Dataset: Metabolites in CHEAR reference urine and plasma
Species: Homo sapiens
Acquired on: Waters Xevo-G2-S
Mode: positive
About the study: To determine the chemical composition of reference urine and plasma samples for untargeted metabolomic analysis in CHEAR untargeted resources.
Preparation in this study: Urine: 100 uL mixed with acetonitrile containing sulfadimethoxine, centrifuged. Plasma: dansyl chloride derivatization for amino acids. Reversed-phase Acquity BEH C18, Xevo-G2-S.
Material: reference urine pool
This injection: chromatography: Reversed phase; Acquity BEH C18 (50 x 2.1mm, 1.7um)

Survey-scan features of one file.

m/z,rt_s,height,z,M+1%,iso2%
430.181,122,4.1e1,-,-,-
220.058,124,1.0e2,-,-,-
152.078,124,7.6e1,-,-,-
272.184,126,1.9e2,-,-,-
104.115,126,1.4e2,-,-,-
328.211,126,1.2e2,-,-,-
220.047,126,5.9e1,-,-,-
265.102,127,9.6e1,-,-,-
133.069,127,9.3e1,-,-,-
94.068,128,1.4e2,-,-,-
174.099,128,9.4e1,-,-,-
120.075,129,1.8e2,-,-,-
280.090,129,9.7e1,-,-,-
174.091,129,8.9e1,-,-,-
302.237,130,1.9e2,-,-,-
150.094,130,1.8e2,-,-,-
458.200,130,1.8e2,-,-,-
201.137,130,9.7e1,-,-,-
358.252,131,1.8e2,-,-,-
130.066,131,1.7e2,-,-,-
281.124,131,1.5e2,-,-,-
287.189,131,1.1e2,-,-,-
104.101,131,9.6e1,-,-,-
364.198,131,9.1e1,-,-,-
160.967,131,5.4e1,-,-,-
131.544,132,1.9e2,-,-,-
132.538,132,1.8e2,-,-,-
266.145,133,2.0e2,-,-,-
250.180,133,2.0e2,-,-,-
250.169,133,1.1e2,-,-,-
287.199,133,1.0e2,-,-,-
100.515,134,1.9e2,-,-,-
537.549,134,7.8e1,-,-,-
145.015,135,1.6e2,-,-,-
151.075,136,1.4e2,-,-,-
230.136,136,1.4e2,-,-,-
114.018,136,1.2e2,-,-,-
132.015,136,1.2e2,-,-,-
162.058,136,1.1e2,-,-,-
454.214,137,8.9e1,-,-,-
310.229,137,8.6e1,-,-,-
131.016,138,1.9e2,-,-,-
332.242,138,1.8e2,-,-,-
94.065,138,1.6e2,-,-,-
119.515,138,1.1e2,-,-,-
167.989,138,1.1e2,-,-,-
168.096,139,1.8e2,-,-,-
186.987,139,1.7e2,-,-,-
112.151,139,1.1e2,-,-,-
268.204,140,2.0e2,-,-,-
98.966,140,1.6e2,-,-,-
111.510,140,1.6e2,-,-,-
243.305,140,1.4e2,-,-,-
145.990,140,1.1e2,-,-,-
331.217,141,1.1e2,-,-,-
124.086,142,1.4e2,-,-,-
166.120,143,1.8e2,-,-,-
92.007,143,1.8e2,-,-,-
150.091,143,1.5e2,-,-,-
91.012,143,1.4e2,-,-,-
89.009,143,1.4e2,-,-,-
138.140,143,1.3e2,-,-,-
165.989,144,1.9e2,-,-,-
100.016,144,1.5e2,-,-,-
248.164,144,8.1e1,-,-,-
100.957,145,6.3e1,-,-,-
167.977,146,1.6e2,-,-,-
97.515,146,1.6e2,-,-,-
155.979,146,1.6e2,-,-,-
201.992,146,1.3e2,-,-,-
115.963,146,1.1e2,-,-,-
146.126,147,1.9e2,-,-,-
135.993,147,1.9e2,-,-,-
260.148,147,1.8e2,-,-,-
156.997,147,1.6e2,-,-,-
150.026,147,1.5e2,-,-,-
167.992,147,1.3e2,-,-,-
144.101,147,9.0e1,-,-,-
270.979,148,1.9e2,-,-,-
186.986,148,1.8e2,-,-,-
128.086,148,1.6e2,-,-,-
145.986,148,1.6e2,-,-,-
160.020,148,1.3e2,-,-,-
146.110,148,1.1e2,-,-,-
181.003,148,8.7e1,-,-,-
268.190,149,2.0e2,-,-,-
166.000,149,1.9e2,-,-,-
139.962,149,1.5e2,-,-,-
223.985,149,8.6e1,-,-,-
145.139,152,1.6e2,-,-,-
290.973,152,1.6e2,-,-,-
302.197,154,9.3e1,-,-,-
171.155,155,1.4e2,-,-,-
280.086,155,7.5e1,-,-,-
141.988,157,2.0e2,-,-,-
230.177,157,2.0e2,-,-,-
131.527,157,7.9e1,-,-,-
262.169,157,6.8e1,-,-,-
122.097,158,1.3e2,-,-,-
110.056,158,1.3e2,-,-,-
